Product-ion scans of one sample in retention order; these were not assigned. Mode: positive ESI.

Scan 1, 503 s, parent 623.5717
"m/z (Th)","Abund (%)"
"157.146","39"
"191.155","29"
"253.181","33"
"262.331","29"
"333.321","29"
"352.298","33"
"456.437","33"
"461.067","30"
"479.449","35"
"561.486","34"
"565.528","58"
"591.409","38"
"621.578","70"
"623.571","100"

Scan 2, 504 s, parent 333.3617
"m/z (Th)","Abund (%)"
"96.112","74"
"119.117","70"
"124.106","77"
"137.174","100"
"144.128","81"
"145.883","72"
"149.095","67"
"149.173","70"
"158.081","84"
"169.041","98"
"181.133","79"
"201.129","75"
"259.229","72"
"283.209","67"

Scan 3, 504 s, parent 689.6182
"m/z (Th)","Abund (%)"
"123.112","41"
"243.174","38"
"250.246","51"
"313.276","37"
"335.333","41"
"379.323","37"
"402.441","43"
"415.348","39"
"527.940","42"
"624.585","39"
"629.574","59"
"630.589","52"
"687.664","42"
"689.625","100"

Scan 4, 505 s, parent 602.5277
"m/z (Th)","Abund (%)"
"171.148","34"
"176.206","43"
"187.194","66"
"209.137","34"
"211.229","37"
"246.224","38"
"257.262","36"
"292.230","68"
"333.292","38"
"389.328","34"
"543.520","63"
"544.524","52"
"599.551","34"
"602.526","100"

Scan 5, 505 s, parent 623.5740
"m/z (Th)","Abund (%)"
"236.228","15"
"237.174","18"
"285.222","18"
"291.231","16"
"297.247","16"
"311.230","18"
"459.440","21"
"510.439","15"
"531.479","21"
"565.512","43"
"566.508","21"
"621.515","22"
"621.581","20"
"623.567","100"

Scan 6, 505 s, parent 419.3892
"m/z (Th)","Abund (%)"
"102.896","69"
"153.095","72"
"159.005","84"
"207.158","66"
"263.244","66"
"266.260","75"
"295.270","73"
"297.301","100"
"313.282","65"
"331.301","66"
"339.314","69"
"361.409","66"
"364.412","65"
"417.427","71"

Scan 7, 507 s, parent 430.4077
"m/z (Th)","Abund (%)"
"135.119","26"
"171.135","26"
"189.166","26"
"230.110","25"
"237.210","29"
"280.106","25"
"303.286","26"
"311.378","26"
"318.251","90"
"319.261","42"
"340.320","26"
"348.349","26"
"373.408","33"
"430.406","100"

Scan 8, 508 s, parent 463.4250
"m/z (Th)","Abund (%)"
"100.108","22"
"136.088","27"
"178.153","29"
"191.175","23"
"208.179","23"
"250.210","59"
"279.230","23"
"306.289","22"
"344.315","24"
"351.268","46"
"402.425","30"
"412.788","26"
"445.414","22"
"463.422","100"

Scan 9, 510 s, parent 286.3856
"m/z (Th)","Abund (%)"
"95.106","63"
"116.137","71"
"131.123","82"
"145.184","80"
"151.151","59"
"157.054","92"
"161.179","67"
"186.142","65"
"200.247","86"
"207.158","63"
"214.274","73"
"226.213","100"
"227.157","71"
"282.235","65"

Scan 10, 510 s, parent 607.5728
"m/z (Th)","Abund (%)"
"166.137","31"
"221.176","29"
"224.218","34"
"251.182","32"
"281.256","29"
"341.330","34"
"348.401","36"
"496.442","29"
"515.497","31"
"544.514","32"
"547.417","32"
"605.553","67"
"605.605","49"
"607.576","100"

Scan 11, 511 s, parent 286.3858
"m/z (Th)","Abund (%)"
"97.100","28"
"102.116","100"
"116.144","28"
"123.150","31"
"132.121","30"
"149.034","28"
"158.111","38"
"164.126","34"
"165.102","28"
"173.183","28"
"187.238","28"
"189.103","29"
"256.235","32"
"265.147","30"

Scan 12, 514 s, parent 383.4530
"m/z (Th)","Abund (%)"
"109.128","100"
"123.143","44"
"125.128","42"
"126.132","49"
"128.100","44"
"143.079","42"
"154.090","75"
"172.103","47"
"178.145","49"
"231.192","45"
"255.121","43"
"287.287","46"
"318.350","46"
"359.395","44"

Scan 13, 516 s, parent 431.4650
"m/z (Th)","Abund (%)"
"91.089","58"
"107.079","41"
"134.068","39"
"140.073","42"
"175.064","56"
"175.082","45"
"236.237","41"
"311.371","42"
"319.274","39"
"341.143","43"
"359.350","42"
"414.408","42"
"429.433","100"
"431.464","66"

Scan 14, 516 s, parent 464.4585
"m/z (Th)","Abund (%)"
"113.091","54"
"115.110","45"
"123.074","43"
"150.047","54"
"155.069","50"
"190.172","46"
"232.194","45"
"236.231","73"
"250.211","54"
"280.236","49"
"291.305","48"
"306.287","44"
"414.367","53"
"462.405","100"

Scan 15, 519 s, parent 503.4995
"m/z (Th)","Abund (%)"
"109.132","38"
"111.034","39"
"147.121","39"
"153.086","38"
"175.179","36"
"237.205","35"
"291.314","38"
"293.221","41"
"319.238","35"
"339.274","42"
"445.376","36"
"501.490","77"
"501.531","100"
"503.501","82"

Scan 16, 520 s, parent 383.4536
"m/z (Th)","Abund (%)"
"107.114","18"
"109.130","100"
"117.103","17"
"124.148","18"
"134.103","21"
"147.155","19"
"149.172","30"
"151.116","18"
"159.159","19"
"181.136","20"
"205.249","21"
"231.225","18"
"247.276","19"
"285.330","21"

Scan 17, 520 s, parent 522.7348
"m/z (Th)","Abund (%)"
"115.104","9"
"169.170","11"
"206.260","10"
"216.982","10"
"225.164","10"
"236.182","9"
"241.167","9"
"262.180","9"
"264.182","9"
"280.212","10"
"291.237","9"
"481.371","17"
"520.542","10"
"522.737","100"

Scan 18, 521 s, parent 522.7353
"m/z (Th)","Abund (%)"
"109.127","7"
"123.071","7"
"203.065","7"
"209.166","8"
"249.252","9"
"261.240","7"
"275.220","8"
"279.779","9"
"331.263","8"
"403.372","8"
"481.372","13"
"482.382","10"
"520.509","8"
"522.736","100"

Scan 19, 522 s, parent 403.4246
"m/z (Th)","Abund (%)"
"95.112","40"
"109.129","100"
"115.070","41"
"124.148","39"
"126.087","35"
"129.104","44"
"137.128","34"
"259.229","34"
"265.244","42"
"273.200","37"
"303.217","34"
"313.276","44"
"364.423","35"
"403.428","42"

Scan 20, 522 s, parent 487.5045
"m/z (Th)","Abund (%)"
"107.114","28"
"135.091","28"
"150.135","26"
"200.114","26"
"219.191","26"
"257.147","32"
"259.140","26"
"332.014","32"
"362.268","28"
"377.411","28"
"378.347","29"
"393.167","28"
"485.485","39"
"487.499","100"

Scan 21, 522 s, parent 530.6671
"m/z (Th)","Abund (%)"
"142.983","80"
"161.101","65"
"161.179","77"
"184.186","63"
"189.141","95"
"206.909","80"
"219.153","67"
"233.206","76"
"249.280","100"
"305.202","66"
"322.340","70"
"417.408","62"
"513.512","85"
"527.535","86"

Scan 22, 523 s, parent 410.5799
"m/z (Th)","Abund (%)"
"98.091","73"
"111.143","73"
"123.075","78"
"123.148","100"
"133.022","81"
"138.171","89"
"148.086","70"
"189.210","83"
"223.158","89"
"239.864","83"
"273.140","90"
"295.218","86"
"296.218","78"
"362.746","73"

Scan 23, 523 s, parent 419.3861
"m/z (Th)","Abund (%)"
"116.082","24"
"125.037","30"
"157.054","25"
"201.152","25"
"207.158","23"
"208.125","23"
"229.247","27"
"233.182","26"
"235.235","26"
"289.213","25"
"313.284","30"
"349.297","26"
"396.398","24"
"419.384","100"

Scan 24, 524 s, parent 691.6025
"m/z (Th)","Abund (%)"
"111.143","18"
"251.185","19"
"263.222","19"
"289.002","24"
"295.228","21"
"303.241","20"
"321.215","20"
"331.350","22"
"348.383","19"
"358.433","19"
"379.310","19"
"404.456","20"
"688.661","21"
"691.601","100"

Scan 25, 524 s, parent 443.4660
"m/z (Th)","Abund (%)"
"108.988","24"
"123.148","30"
"133.120","17"
"222.151","18"
"241.139","17"
"253.173","18"
"281.206","20"
"284.967","18"
"305.150","18"
"315.218","17"
"375.426","30"
"441.218","21"
"441.465","100"
"443.464","92"

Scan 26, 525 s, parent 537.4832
"m/z (Th)","Abund (%)"
"121.105","42"
"147.080","32"
"149.098","33"
"202.174","49"
"204.186","55"
"213.126","48"
"213.201","33"
"261.928","35"
"303.269","46"
"327.243","39"
"363.293","36"
"475.522","34"
"535.465","52"
"537.483","100"

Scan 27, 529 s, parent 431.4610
"m/z (Th)","Abund (%)"
"134.135","49"
"139.034","57"
"159.005","100"
"170.108","49"
"232.210","46"
"251.188","50"
"315.239","60"
"333.252","54"
"343.286","46"
"369.307","51"
"372.305","47"
"373.335","47"
"376.313","50"
"415.340","48"

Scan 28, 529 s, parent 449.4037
"m/z (Th)","Abund (%)"
"122.131","21"
"149.066","24"
"149.168","24"
"163.113","24"
"263.196","21"
"291.268","22"
"293.235","28"
"319.235","24"
"335.198","41"
"340.375","21"
"379.308","21"
"389.307","22"
"415.446","21"
"447.412","100"

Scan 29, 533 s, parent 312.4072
"m/z (Th)","Abund (%)"
"109.132","100"
"114.085","65"
"135.091","73"
"137.167","65"
"138.999","80"
"151.193","80"
"158.198","72"
"175.056","60"
"177.150","92"
"183.027","68"
"191.156","68"
"218.220","60"
"243.276","72"
"310.388","92"

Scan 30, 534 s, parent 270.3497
"m/z (Th)","Abund (%)"
"95.110","83"
"108.084","77"
"109.127","71"
"119.115","92"
"121.126","88"
"123.148","88"
"127.037","96"
"184.143","94"
"184.162","87"
"185.166","75"
"210.176","67"
"211.197","100"
"225.140","96"
"231.846","67"

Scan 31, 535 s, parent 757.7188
"m/z (Th)","Abund (%)"
"110.086","56"
"115.106","68"
"117.127","65"
"244.233","65"
"251.185","100"
"295.201","59"
"302.288","58"
"309.372","64"
"337.246","58"
"345.043","60"
"375.804","62"
"441.047","57"
"755.702","91"
"757.709","80"

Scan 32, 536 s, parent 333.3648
"m/z (Th)","Abund (%)"
"95.106","23"
"105.106","22"
"111.114","28"
"114.122","23"
"123.145","27"
"125.126","24"
"135.119","23"
"148.100","27"
"149.178","39"
"241.167","24"
"275.206","26"
"277.241","23"
"317.289","32"
"331.293","100"

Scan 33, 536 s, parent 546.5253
"m/z (Th)","Abund (%)"
"137.097","54"
"151.113","67"
"165.096","100"
"179.114","49"
"185.132","61"
"225.131","82"
"377.290","60"
"432.350","59"
"437.324","72"
"489.447","56"
"543.572","66"
"544.508","78"
"544.582","69"
"546.521","81"

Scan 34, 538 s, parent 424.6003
"m/z (Th)","Abund (%)"
"109.092","71"
"121.093","74"
"123.153","94"
"160.008","73"
"163.189","79"
"172.160","69"
"191.155","68"
"191.230","79"
"207.130","68"
"219.244","76"
"252.164","92"
"281.213","71"
"295.273","100"
"320.374","82"

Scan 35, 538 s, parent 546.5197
"m/z (Th)","Abund (%)"
"183.111","71"
"207.119","49"
"235.195","40"
"317.257","40"
"333.248","36"
"377.294","38"
"391.387","38"
"415.468","37"
"431.460","34"
"529.567","41"
"543.498","35"
"543.588","51"
"544.582","34"
"546.523","100"

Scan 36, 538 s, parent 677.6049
"m/z (Th)","Abund (%)"
"115.104","19"
"152.077","19"
"228.019","22"
"240.991","19"
"297.240","22"
"334.270","19"
"367.363","19"
"375.414","19"
"443.458","20"
"489.495","19"
"615.658","19"
"617.574","23"
"674.750","20"
"677.611","100"

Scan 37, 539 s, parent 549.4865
"m/z (Th)","Abund (%)"
"165.099","31"
"183.110","37"
"221.259","27"
"255.185","27"
"377.298","35"
"379.300","41"
"395.368","28"
"437.335","27"
"489.458","60"
"490.456","33"
"546.528","53"
"547.525","32"
"547.574","51"
"549.489","100"

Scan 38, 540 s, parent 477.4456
"m/z (Th)","Abund (%)"
"123.148","15"
"136.157","16"
"149.144","19"
"153.095","59"
"171.109","16"
"219.085","16"
"365.293","57"
"366.291","22"
"409.390","16"
"413.407","24"
"419.423","17"
"475.457","31"
"475.533","16"
"477.446","100"

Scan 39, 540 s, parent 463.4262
"m/z (Th)","Abund (%)"
"125.131","14"
"224.122","15"
"239.125","15"
"249.167","15"
"277.178","16"
"305.272","15"
"317.246","16"
"351.271","33"
"361.314","16"
"389.409","16"
"401.411","21"
"461.444","20"
"461.507","22"
"463.427","100"

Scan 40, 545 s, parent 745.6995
"m/z (Th)","Abund (%)"
"117.125","17"
"177.137","16"
"220.990","15"
"293.244","22"
"306.971","15"
"390.421","19"
"446.460","16"
"448.351","16"
"477.446","49"
"541.171","18"
"613.529","20"
"640.383","16"
"743.706","21"
"745.694","100"

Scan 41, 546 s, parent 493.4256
"m/z (Th)","Abund (%)"
"124.084","74"
"178.143","70"
"179.151","66"
"210.143","83"
"234.180","69"
"275.336","73"
"321.333","74"
"359.248","67"
"411.371","83"
"424.407","80"
"438.238","69"
"461.366","73"
"491.429","96"
"491.503","100"

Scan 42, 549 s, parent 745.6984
"m/z (Th)","Abund (%)"
"172.139","23"
"189.174","23"
"213.186","23"
"227.012","31"
"447.445","23"
"449.409","26"
"478.449","60"
"598.532","23"
"685.660","36"
"707.665","31"
"741.786","25"
"742.685","29"
"743.670","44"
"745.693","100"

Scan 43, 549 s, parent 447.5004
"m/z (Th)","Abund (%)"
"108.082","20"
"126.074","23"
"135.116","24"
"141.171","26"
"207.155","28"
"245.180","21"
"252.856","22"
"299.209","20"
"341.102","31"
"388.096","23"
"405.064","24"
"445.397","24"
"445.445","100"
"445.483","78"

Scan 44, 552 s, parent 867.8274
"m/z (Th)","Abund (%)"
"363.024","4"
"474.483","5"
"477.447","100"
"478.451","25"
"479.455","10"
"495.434","4"
"496.432","7"
"865.900","4"

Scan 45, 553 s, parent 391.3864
"m/z (Th)","Abund (%)"
"122.089","12"
"149.062","100"
"149.173","6"
"150.068","12"
"167.074","11"
"267.193","9"
"280.230","6"
"312.320","6"
"320.327","6"
"331.262","6"
"333.286","10"
"371.195","6"
"389.353","33"
"391.389","12"

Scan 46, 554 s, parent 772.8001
"m/z (Th)","Abund (%)"
"157.149","17"
"227.010","21"
"305.253","18"
"327.218","17"
"349.227","17"
"363.022","35"
"392.385","28"
"400.283","18"
"403.356","18"
"403.423","18"
"407.357","18"
"505.484","19"
"770.691","25"
"772.801","100"

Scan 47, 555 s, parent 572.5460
"m/z (Th)","Abund (%)"
"193.131","6"
"202.175","5"
"220.193","4"
"230.182","4"
"248.193","29"
"249.197","6"
"266.208","22"
"348.231","5"
"400.354","11"
"460.387","20"
"461.388","10"
"512.505","15"
"513.509","10"
"572.546","100"

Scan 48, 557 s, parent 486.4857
"m/z (Th)","Abund (%)"
"113.086","3"
"149.166","3"
"262.173","10"
"361.288","6"
"374.331","70"
"375.333","23"
"376.334","4"
"417.357","7"
"442.277","3"
"462.934","4"
"472.423","3"
"483.656","6"
"484.683","7"
"486.485","100"

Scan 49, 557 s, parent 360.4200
"m/z (Th)","Abund (%)"
"103.946","78"
"185.141","65"
"185.206","80"
"204.167","90"
"207.155","100"
"222.024","73"
"235.158","73"
"255.229","84"
"261.204","75"
"272.214","80"
"302.285","75"
"303.276","80"
"305.279","57"
"331.303","82"

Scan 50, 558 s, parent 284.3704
"m/z (Th)","Abund (%)"
"97.122","82"
"98.122","79"
"109.129","73"
"110.124","75"
"121.098","82"
"123.110","100"
"126.156","46"
"147.118","70"
"170.111","75"
"185.163","55"
"189.925","57"
"194.961","71"
"207.024","50"
"238.248","62"

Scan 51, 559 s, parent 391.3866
"m/z (Th)","Abund (%)"
"121.135","15"
"125.126","16"
"149.062","100"
"149.088","16"
"150.065","16"
"167.076","15"
"183.042","15"
"242.191","15"
"273.261","17"
"279.229","38"
"323.126","15"
"333.371","21"
"367.431","16"
"389.358","65"

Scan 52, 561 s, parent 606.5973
"m/z (Th)","Abund (%)"
"159.156","43"
"190.175","49"
"235.193","55"
"258.215","39"
"267.191","48"
"276.233","92"
"277.241","53"
"322.250","81"
"336.270","58"
"382.290","60"
"434.406","58"
"494.442","54"
"603.642","45"
"606.595","100"

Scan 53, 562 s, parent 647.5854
"m/z (Th)","Abund (%)"
"95.114","11"
"125.164","10"
"153.127","10"
"181.133","10"
"227.008","11"
"267.307","13"
"281.209","21"
"307.231","12"
"309.248","11"
"486.485","12"
"587.547","23"
"588.540","15"
"645.679","17"
"647.588","100"

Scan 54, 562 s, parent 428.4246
"m/z (Th)","Abund (%)"
"124.150","72"
"139.151","78"
"153.090","88"
"159.010","100"
"218.179","71"
"239.180","76"
"255.191","90"
"256.270","76"
"265.176","72"
"371.422","86"
"375.310","76"
"400.423","74"
"426.439","86"
"426.488","86"

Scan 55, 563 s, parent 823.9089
"m/z (Th)","Abund (%)"
"360.417","5"
"363.311","4"
"482.656","21"
"483.661","13"
"485.528","5"
"486.484","100"
"487.489","37"
"489.517","4"
"572.539","5"

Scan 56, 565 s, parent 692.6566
"m/z (Th)","Abund (%)"
"216.978","18"
"227.010","21"
"278.230","17"
"284.228","21"
"302.236","24"
"360.417","99"
"361.424","20"
"632.619","25"
"664.809","17"
"688.967","16"
"689.635","23"
"690.669","20"
"690.722","21"
"692.657","100"

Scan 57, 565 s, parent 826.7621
"m/z (Th)","Abund (%)"
"99.008","4"
"184.120","100"
"186.127","4"
"227.010","8"
"449.046","4"
"826.764","11"

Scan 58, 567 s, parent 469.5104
"m/z (Th)","Abund (%)"
"116.084","7"
"140.186","3"
"167.112","5"
"172.158","5"
"211.142","3"
"229.157","3"
"239.152","4"
"247.157","3"
"255.245","4"
"302.285","4"
"405.317","3"
"446.452","4"
"466.690","3"
"469.512","100"

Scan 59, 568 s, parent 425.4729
"m/z (Th)","Abund (%)"
"91.001","8"
"107.112","11"
"111.145","7"
"147.157","13"
"159.133","8"
"179.116","8"
"183.129","7"
"238.101","7"
"240.991","10"
"251.197","9"
"260.092","7"
"289.308","8"
"357.304","8"
"425.473","100"

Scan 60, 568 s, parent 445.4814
"m/z (Th)","Abund (%)"
"123.068","18"
"175.161","18"
"189.223","20"
"195.045","20"
"241.071","18"
"306.138","23"
"319.281","18"
"331.231","20"
"349.286","20"
"371.395","20"
"375.380","18"
"401.339","20"
"443.463","20"
"445.482","100"

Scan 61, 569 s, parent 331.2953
"m/z (Th)","Abund (%)"
"91.066","16"
"135.151","17"
"162.181","15"
"232.204","23"
"249.230","16"
"254.130","7"
"268.336","11"
"275.197","11"
"275.227","12"
"275.250","11"
"331.295","100"

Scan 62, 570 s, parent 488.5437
"m/z (Th)","Abund (%)"
"129.086","8"
"137.135","9"
"161.171","7"
"179.785","7"
"193.170","8"
"227.010","7"
"265.176","7"
"266.182","7"
"429.375","8"
"431.488","9"
"434.392","8"
"485.529","16"
"486.538","15"
"488.547","100"

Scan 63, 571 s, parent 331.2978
"m/z (Th)","Abund (%)"
"119.125","36"
"128.989","22"
"167.092","27"
"199.138","23"
"217.169","21"
"237.174","25"
"259.085","24"
"264.195","25"
"271.164","21"
"289.247","29"
"303.286","27"
"329.230","32"
"329.270","28"
"331.296","100"

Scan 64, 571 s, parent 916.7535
"m/z (Th)","Abund (%)"
"245.183","25"
"363.038","24"
"381.439","20"
"415.287","19"
"424.349","21"
"510.689","26"
"591.516","24"
"789.661","28"
"845.751","100"
"846.741","43"
"847.749","23"
"847.756","20"
"848.753","37"
"849.747","29"

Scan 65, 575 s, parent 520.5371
"m/z (Th)","Abund (%)"
"121.130","10"
"163.152","10"
"191.156","21"
"209.191","10"
"232.194","16"
"250.209","100"
"251.210","19"
"278.213","27"
"296.227","21"
"408.380","23"
"517.578","15"
"517.606","15"
"518.516","12"
"520.538","34"

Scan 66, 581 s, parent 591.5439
"m/z (Th)","Abund (%)"
"135.151","12"
"211.114","27"
"213.131","10"
"391.387","10"
"418.335","11"
"474.419","8"
"479.386","14"
"531.504","24"
"531.590","9"
"532.505","12"
"588.570","8"
"589.460","11"
"589.625","19"
"591.543","100"

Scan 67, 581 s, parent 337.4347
"m/z (Th)","Abund (%)"
"95.124","64"
"107.114","84"
"109.125","71"
"119.117","100"
"123.117","78"
"124.079","95"
"135.152","87"
"151.188","75"
"152.114","65"
"179.111","95"
"197.183","71"
"251.194","65"
"277.210","65"
"303.227","76"

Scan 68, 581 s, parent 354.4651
"m/z (Th)","Abund (%)"
"95.111","64"
"112.142","55"
"113.093","57"
"123.070","100"
"124.152","67"
"125.059","55"
"140.993","61"
"141.133","67"
"149.173","63"
"185.160","61"
"239.174","66"
"278.210","64"
"294.228","59"
"339.278","59"

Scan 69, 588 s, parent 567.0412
"m/z (Th)","Abund (%)"
"123.081","16"
"137.166","19"
"161.103","17"
"167.190","16"
"212.170","16"
"227.011","100"
"257.151","18"
"263.238","16"
"267.202","17"
"415.429","15"
"520.718","73"
"521.724","45"
"564.102","16"
"564.527","16"

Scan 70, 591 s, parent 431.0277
"m/z (Th)","Abund (%)"
"133.121","29"
"140.079","30"
"159.005","100"
"165.164","30"
"185.180","29"
"227.013","49"
"263.195","51"
"277.261","36"
"297.245","30"
"416.394","31"
"423.103","29"
"429.368","54"
"429.426","40"
"429.458","46"

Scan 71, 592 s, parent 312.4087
"m/z (Th)","Abund (%)"
"102.120","70"
"108.001","66"
"110.138","66"
"121.132","86"
"123.070","61"
"123.147","61"
"129.059","71"
"155.101","75"
"172.149","86"
"201.224","79"
"215.239","80"
"246.187","70"
"271.297","100"
"278.229","79"

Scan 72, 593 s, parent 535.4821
"m/z (Th)","Abund (%)"
"329.363","16"
"363.272","14"
"431.496","18"
"492.682","100"
"493.679","28"
"495.401","15"
"496.458","14"
"497.397","21"
"520.711","15"
"532.595","16"
"533.472","17"
"533.518","38"
"533.566","21"
"533.696","17"

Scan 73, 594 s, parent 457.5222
"m/z (Th)","Abund (%)"
"107.010","66"
"109.128","66"
"139.136","78"
"159.009","66"
"169.119","69"
"172.164","75"
"173.016","70"
"184.935","97"
"217.137","67"
"224.272","67"
"250.243","75"
"267.187","69"
"383.307","73"
"455.419","100"

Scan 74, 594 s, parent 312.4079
"m/z (Th)","Abund (%)"
"107.994","52"
"109.126","100"
"116.139","86"
"121.092","36"
"126.014","55"
"139.046","58"
"153.128","68"
"161.170","73"
"165.174","44"
"212.156","50"
"212.220","76"
"248.232","76"
"308.344","47"

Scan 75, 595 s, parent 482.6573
"m/z (Th)","Abund (%)"
"124.151","11"
"137.165","11"
"139.147","12"
"153.130","12"
"177.208","14"
"215.123","14"
"221.214","11"
"284.271","12"
"303.229","11"
"331.287","12"
"375.293","12"
"435.964","13"
"479.664","15"
"482.651","100"

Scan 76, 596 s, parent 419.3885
"m/z (Th)","Abund (%)"
"109.126","10"
"137.170","13"
"219.132","12"
"249.235","11"
"263.224","10"
"273.245","11"
"325.872","10"
"363.336","10"
"375.304","12"
"383.469","11"
"401.398","11"
"417.385","17"
"417.469","16"
"419.383","100"

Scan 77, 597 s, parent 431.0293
"m/z (Th)","Abund (%)"
"90.998","48"
"149.065","42"
"159.003","100"
"217.223","37"
"223.157","37"
"227.084","41"
"233.186","41"
"277.209","37"
"304.161","37"
"361.390","42"
"373.404","43"
"383.397","38"
"384.439","38"
"429.401","60"

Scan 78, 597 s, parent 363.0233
"m/z (Th)","Abund (%)"
"92.003","27"
"159.004","93"
"193.127","35"
"217.135","31"
"227.006","39"
"229.095","26"
"233.174","28"
"275.287","28"
"305.272","48"
"345.273","26"
"361.241","38"
"361.273","48"
"361.321","100"
"361.359","89"

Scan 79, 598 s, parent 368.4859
"m/z (Th)","Abund (%)"
"98.093","41"
"111.108","37"
"125.127","54"
"126.129","40"
"128.139","42"
"144.172","66"
"151.184","36"
"158.189","40"
"172.209","100"
"184.931","38"
"215.188","43"
"234.170","52"
"286.800","39"
"297.362","38"

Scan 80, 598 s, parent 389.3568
"m/z (Th)","Abund (%)"
"77.107","36"
"109.089","41"
"125.127","41"
"162.134","38"
"184.935","51"
"197.124","42"
"203.159","42"
"206.094","44"
"235.152","39"
"259.197","49"
"305.240","37"
"348.303","42"
"387.331","100"
"387.401","37"

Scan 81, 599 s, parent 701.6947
"m/z (Th)","Abund (%)"
"227.003","100"
"251.145","18"
"257.203","15"
"267.190","18"
"274.208","14"
"295.012","15"
"320.230","16"
"363.011","27"
"431.012","19"
"459.318","14"
"467.652","16"
"530.093","13"
"699.668","37"
"699.704","18"

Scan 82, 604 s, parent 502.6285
"m/z (Th)","Abund (%)"
"97.128","65"
"177.141","70"
"233.139","87"
"333.368","73"
"382.653","69"
"431.369","75"
"443.370","68"
"445.468","72"
"459.469","66"
"485.523","100"
"493.400","83"
"500.206","70"
"500.511","80"
"500.655","99"

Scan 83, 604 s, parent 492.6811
"m/z (Th)","Abund (%)"
"47.958","6"
"109.134","5"
"111.076","7"
"123.110","6"
"123.153","5"
"235.107","5"
"319.284","5"
"377.376","9"
"389.446","5"
"413.460","6"
"419.327","5"
"490.440","7"
"490.542","10"
"492.680","100"

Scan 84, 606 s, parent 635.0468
"m/z (Th)","Abund (%)"
"49.996","11"
"111.145","12"
"159.003","33"
"195.114","11"
"209.137","11"
"227.012","100"
"244.233","11"
"333.288","11"
"363.022","14"
"379.374","11"
"559.568","11"
"631.697","11"
"632.620","22"
"633.519","13"

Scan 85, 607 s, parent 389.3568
"m/z (Th)","Abund (%)"
"121.136","8"
"141.065","7"
"184.940","11"
"189.036","8"
"203.152","9"
"235.197","11"
"289.297","8"
"309.991","7"
"331.299","7"
"333.280","8"
"341.301","8"
"373.326","8"
"387.337","10"
"389.358","100"

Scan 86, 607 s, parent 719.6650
"m/z (Th)","Abund (%)"
"221.217","14"
"242.993","18"
"244.007","18"
"285.174","16"
"309.196","15"
"393.368","13"
"448.021","16"
"466.660","42"
"467.665","16"
"657.721","24"
"716.531","13"
"716.755","15"
"717.767","27"
"719.672","100"

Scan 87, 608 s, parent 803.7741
"m/z (Th)","Abund (%)"
"109.128","45"
"237.177","34"
"291.246","33"
"305.276","42"
"466.653","85"
"565.549","36"
"583.562","53"
"584.566","61"
"605.553","100"
"606.562","81"
"607.556","36"
"709.556","37"
"801.776","34"
"801.841","37"

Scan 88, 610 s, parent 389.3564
"m/z (Th)","Abund (%)"
"111.104","62"
"123.073","84"
"137.144","58"
"139.112","63"
"139.144","58"
"277.248","63"
"285.242","62"
"327.271","62"
"331.270","72"
"333.245","62"
"334.268","67"
"345.279","59"
"357.306","76"
"387.333","100"

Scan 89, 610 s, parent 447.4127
"m/z (Th)","Abund (%)"
"95.896","57"
"107.998","45"
"149.056","57"
"191.112","61"
"191.161","53"
"237.171","45"
"271.189","44"
"295.265","46"
"331.299","48"
"357.370","45"
"399.310","46"
"445.380","77"
"445.439","96"
"445.476","100"

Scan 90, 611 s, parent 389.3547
"m/z (Th)","Abund (%)"
"125.060","66"
"135.158","55"
"146.141","58"
"149.177","53"
"153.097","59"
"163.155","62"
"188.208","64"
"191.121","55"
"219.162","59"
"249.154","56"
"273.246","100"
"295.240","57"
"341.317","59"
"387.349","55"

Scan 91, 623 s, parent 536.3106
"m/z (Th)","Abund (%)"
"147.097","43"
"149.078","72"
"151.076","15"
"223.114","19"
"281.113","100"
"282.118","28"
"299.129","63"
"300.130","33"
"327.037","16"
"415.129","56"
"417.126","17"
"492.660","15"
"533.481","17"
"534.684","16"

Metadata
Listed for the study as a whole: Acropora, Porites
MS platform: maXis
Sample: transect sample: E; method: maXis qTOF positive mode; material: coral or algae tissue disc; setting: Malden island; extract: 70% methanol
Dataset: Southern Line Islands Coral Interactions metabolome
